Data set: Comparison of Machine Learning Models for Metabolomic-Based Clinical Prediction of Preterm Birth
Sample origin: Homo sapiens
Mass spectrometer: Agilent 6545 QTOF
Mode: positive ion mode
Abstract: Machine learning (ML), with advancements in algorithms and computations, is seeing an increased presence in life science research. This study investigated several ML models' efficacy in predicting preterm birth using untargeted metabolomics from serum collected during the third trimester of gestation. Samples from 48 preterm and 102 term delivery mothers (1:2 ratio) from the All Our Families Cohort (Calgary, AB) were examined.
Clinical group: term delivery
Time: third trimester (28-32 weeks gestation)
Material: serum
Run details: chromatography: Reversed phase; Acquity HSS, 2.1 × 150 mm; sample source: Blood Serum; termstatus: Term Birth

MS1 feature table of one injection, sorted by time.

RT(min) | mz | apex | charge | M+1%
5.78 | 155.046 | 1.2e3 | - | -
5.79 | 393.178 | 1.4e3 | 1 | 19
5.79 | 246.094 | 1.2e3 | - | -
5.79 | 174.091 | 1.5e3 | - | -
5.80 | 343.135 | 3.3e3 | 1 | 12
5.80 | 309.226 | 2.2e3 | - | -
5.80 | 301.161 | 1.7e3 | - | -
5.80 | 238.141 | 4.8e3 | 1 | 12
5.80 | 532.367 | 1.9e3 | 1 | 26
5.80 | 309.129 | 1.5e3 | - | -
5.80 | 227.125 | 1.4e3 | - | -
5.81 | 421.221 | 1.3e3 | - | -
5.81 | 169.086 | 8.9e2 | - | -
5.82 | 200.127 | 3.1e3 | 1 | 11
5.82 | 327.176 | 8.7e2 | - | -
5.83 | 189.105 | 1.2e3 | - | -
5.84 | 290.044 | 1.3e3 | - | -
5.84 | 206.114 | 1.3e3 | - | -
5.84 | 235.092 | 2.7e3 | 1 | 11
5.84 | 269.099 | 2.5e3 | - | -
5.84 | 287.145 | 2.3e3 | 1 | 13
5.84 | 191.128 | 2.0e3 | - | -
5.84 | 136.056 | 1.4e3 | - | -
5.84 | 155.038 | 1.3e3 | - | -
5.84 | 291.051 | 9.7e2 | - | -
5.84 | 383.213 | 8.2e2 | 2 | 48
5.85 | 172.028 | 4.5e3 | 1 | 9
5.85 | 482.189 | 2.3e3 | 1 | 19
5.85 | 434.158 | 1.8e3 | 1 | 32
5.85 | 281.097 | 1.8e3 | - | -
5.85 | 161.063 | 1.6e3 | - | -
5.85 | 218.087 | 1.5e3 | - | -
5.85 | 247.086 | 1.4e3 | - | -
5.85 | 202.112 | 1.1e3 | 2 | 42
5.85 | 405.205 | 1.0e3 | - | -
5.85 | 112.990 | 9.9e2 | - | -
5.85 | 229.076 | 9.6e2 | - | -
5.85 | 212.097 | 9.4e2 | - | -
5.85 | 297.061 | 8.6e2 | - | -
5.85 | 174.185 | 8.2e2 | - | -
5.85 | 86.517 | 8.0e2 | - | -
5.85 | 403.228 | 7.6e2 | - | -
5.85 | 292.069 | 3.6e3 | 1 | 11
5.85 | 188.000 | 3.5e3 | - | -
5.85 | 71.085 | 2.7e3 | - | -
5.85 | 295.114 | 2.5e3 | 1 | 16
5.85 | 345.187 | 1.3e3 | - | -
5.85 | 343.066 | 1.2e3 | - | -
5.85 | 240.092 | 1.2e3 | - | -
5.85 | 156.067 | 1.1e3 | - | -
5.85 | 313.124 | 8.2e2 | - | -
5.86 | 267.119 | 2.6e3 | 1 | 20
5.86 | 376.237 | 1.4e3 | - | -
5.86 | 351.134 | 8.9e2 | - | -
5.87 | 203.066 | 2.9e3 | 1 | 14
5.87 | 507.275 | 2.5e3 | 1 | 23
5.87 | 194.088 | 9.0e2 | - | -
5.87 | 430.330 | 8.3e2 | - | -
5.88 | 141.091 | 8.0e2 | - | -
5.89 | 241.104 | 4.6e3 | 1 | 11
5.89 | 329.192 | 3.5e3 | 1 | 17
5.89 | 283.151 | 1.7e3 | - | -
5.89 | 576.393 | 1.5e3 | - | -
5.89 | 265.103 | 1.4e3 | - | -
5.90 | 179.598 | 8.4e2 | - | -
5.90 | 239.161 | 7.5e2 | - | -
5.90 | 259.151 | 1.8e3 | - | -
5.91 | 105.052 | 1.5e3 | - | -
5.91 | 214.075 | 8.3e2 | - | -
5.91 | 363.272 | 9.4e2 | - | -
5.92 | 239.125 | 3.9e3 | 1 | 18
5.92 | 551.302 | 1.9e3 | - | -
5.92 | 224.161 | 7.6e2 | - | -
5.93 | 355.125 | 1.6e3 | - | -
5.93 | 243.120 | 8.4e2 | - | -
5.94 | 229.141 | 4.4e3 | 1 | 11
5.94 | 222.146 | 7.4e2 | - | -
5.95 | 179.104 | 3.9e3 | 1 | 12
5.95 | 149.060 | 5.6e3 | 1 | 9
5.95 | 625.375 | 4.8e3 | 1 | 30
5.95 | 211.096 | 2.0e3 | - | -
5.95 | 105.033 | 1.4e3 | - | -
5.95 | 620.419 | 8.8e2 | - | -
5.96 | 152.017 | 4.9e3 | - | -
5.96 | 115.998 | 1.3e3 | - | -
5.96 | 414.304 | 1.2e3 | 1 | 23
5.96 | 177.091 | 1.1e3 | - | -
5.97 | 327.177 | 1.3e3 | - | -
5.98 | 157.122 | 1.5e3 | - | -
5.98 | 195.099 | 4.4e3 | - | -
5.98 | 139.111 | 2.3e3 | - | -
5.99 | 219.097 | 1.7e3 | - | -
5.99 | 144.138 | 1.3e3 | - | -
5.99 | 209.078 | 8.3e2 | - | -
5.99 | 155.106 | 7.9e2 | - | -
6.00 | 271.150 | 3.8e3 | 1 | 16
6.00 | 326.192 | 1.2e3 | - | -
6.00 | 217.081 | 1.2e3 | - | -
6.00 | 261.108 | 1.1e3 | - | -
6.00 | 243.156 | 2.3e3 | 1 | 18
6.01 | 346.195 | 2.0e3 | - | -
6.01 | 669.401 | 2.2e3 | 1 | 33
6.02 | 595.328 | 1.4e3 | - | -
6.03 | 283.114 | 1.8e3 | 1 | 16
6.03 | 295.150 | 1.8e3 | 1 | 17
6.03 | 233.114 | 2.3e3 | - | -
6.03 | 295.189 | 1.8e3 | - | -
6.03 | 257.135 | 1.1e3 | - | -
6.03 | 265.187 | 8.1e2 | - | -
6.05 | 149.023 | 1.6e3 | - | -
6.06 | 123.080 | 1.6e3 | - | -
6.06 | 341.156 | 1.6e3 | - | -
6.06 | 458.331 | 2.1e3 | - | -
6.07 | 713.427 | 9.6e2 | 1 | 35
6.08 | 223.093 | 2.8e3 | 1 | 13
6.08 | 368.208 | 2.3e3 | 2 | 37
6.08 | 167.106 | 1.2e3 | - | -
6.08 | 389.213 | 8.2e2 | - | -
6.08 | 163.567 | 4.7e3 | 2 | 18
6.08 | 235.130 | 3.2e3 | - | -
6.08 | 111.080 | 2.6e3 | - | -
6.08 | 313.161 | 2.1e3 | 1 | 18
6.08 | 639.354 | 1.1e3 | - | -
6.08 | 296.183 | 7.6e2 | - | -
6.09 | 143.054 | 3.6e3 | - | -
6.09 | 327.140 | 9.9e2 | - | -
6.09 | 331.106 | 7.6e2 | - | -
6.10 | 215.059 | 1.1e3 | - | -
6.10 | 317.192 | 3.1e3 | 1 | 17
6.10 | 537.262 | 7.6e2 | - | -
6.11 | 337.124 | 4.0e3 | 1 | 15
6.11 | 236.127 | 1.4e3 | - | -
6.11 | 172.133 | 1.3e3 | - | -
6.12 | 289.140 | 1.2e3 | - | -
6.12 | 287.146 | 1.4e3 | - | -
6.13 | 271.146 | 3.0e3 | - | -
6.13 | 502.357 | 2.4e3 | 1 | 25
6.13 | 390.221 | 1.8e3 | 2 | 52
6.13 | 255.120 | 5.0e3 | 1 | 10
6.13 | 263.124 | 1.4e3 | - | -
6.13 | 178.086 | 7.8e2 | - | -
6.13 | 387.743 | 7.7e2 | 2 | 51
6.14 | 192.100 | 1.6e3 | - | -
6.14 | 433.239 | 1.4e3 | - | -
6.15 | 185.116 | 1.5e3 | - | -
6.16 | 141.554 | 1.6e3 | - | -
6.16 | 247.092 | 7.6e2 | - | -
6.17 | 315.177 | 2.0e3 | 1 | 21
6.17 | 287.181 | 1.8e3 | 1 | 16
6.17 | 164.107 | 1.2e3 | - | -
6.17 | 101.059 | 8.0e2 | - | -
6.17 | 295.114 | 1.5e3 | - | -
6.17 | 301.161 | 8.9e2 | - | -
6.17 | 125.096 | 7.5e2 | - | -
6.18 | 285.096 | 3.8e3 | - | -
6.19 | 227.059 | 1.6e3 | - | -
6.19 | 171.101 | 1.4e3 | - | -
6.19 | 303.119 | 4.0e3 | 1 | 17
6.19 | 208.094 | 1.5e3 | - | -
6.19 | 347.159 | 1.3e3 | - | -
6.20 | 211.094 | 4.4e3 | 1 | 11
6.20 | 233.076 | 2.7e3 | - | -
6.20 | 134.546 | 1.5e3 | - | -
6.20 | 412.234 | 1.5e3 | 2 | 44
6.20 | 375.197 | 8.6e2 | 2 | 31
6.20 | 232.989 | 8.2e2 | - | -
6.21 | 265.140 | 1.5e3 | - | -
6.21 | 409.756 | 7.5e2 | - | -
6.21 | 546.383 | 2.1e3 | - | -
6.21 | 477.265 | 1.7e3 | - | -
6.21 | 251.124 | 1.4e3 | - | -
6.21 | 147.080 | 8.7e2 | - | -
6.22 | 434.247 | 1.2e3 | 2 | 47
6.23 | 361.218 | 1.5e3 | 1 | 24
6.24 | 241.141 | 9.6e2 | - | -
6.25 | 590.409 | 1.6e3 | 1 | 29
6.26 | 397.211 | 8.2e2 | - | -
6.26 | 331.172 | 7.7e2 | - | -
6.27 | 237.109 | 4.2e3 | 1 | 14
6.27 | 341.192 | 9.5e2 | - | -
6.27 | 521.291 | 2.0e3 | - | -
6.28 | 337.124 | 8.6e2 | - | -
6.28 | 205.131 | 7.8e2 | - | -
6.28 | 231.098 | 1.5e3 | - | -
6.29 | 205.083 | 3.0e3 | 1 | 11
6.29 | 640.394 | 1.8e3 | - | -
6.30 | 101.950 | 1.3e3 | - | -
6.30 | 634.435 | 1.2e3 | 1 | 32
6.30 | 359.202 | 8.3e2 | - | -
6.31 | 264.156 | 1.5e3 | - | -
6.31 | 305.134 | 8.3e2 | - | -
6.31 | 267.120 | 3.1e3 | 1 | 13
6.31 | 241.104 | 8.3e2 | - | -
6.32 | 303.119 | 2.9e3 | 1 | 18
6.32 | 242.174 | 2.0e3 | - | -
6.32 | 105.033 | 1.0e3 | - | -
6.32 | 285.166 | 8.2e2 | - | -
6.33 | 227.126 | 8.5e2 | - | -
6.33 | 223.094 | 2.5e3 | 1 | 14
6.33 | 303.083 | 2.2e3 | 1 | 15
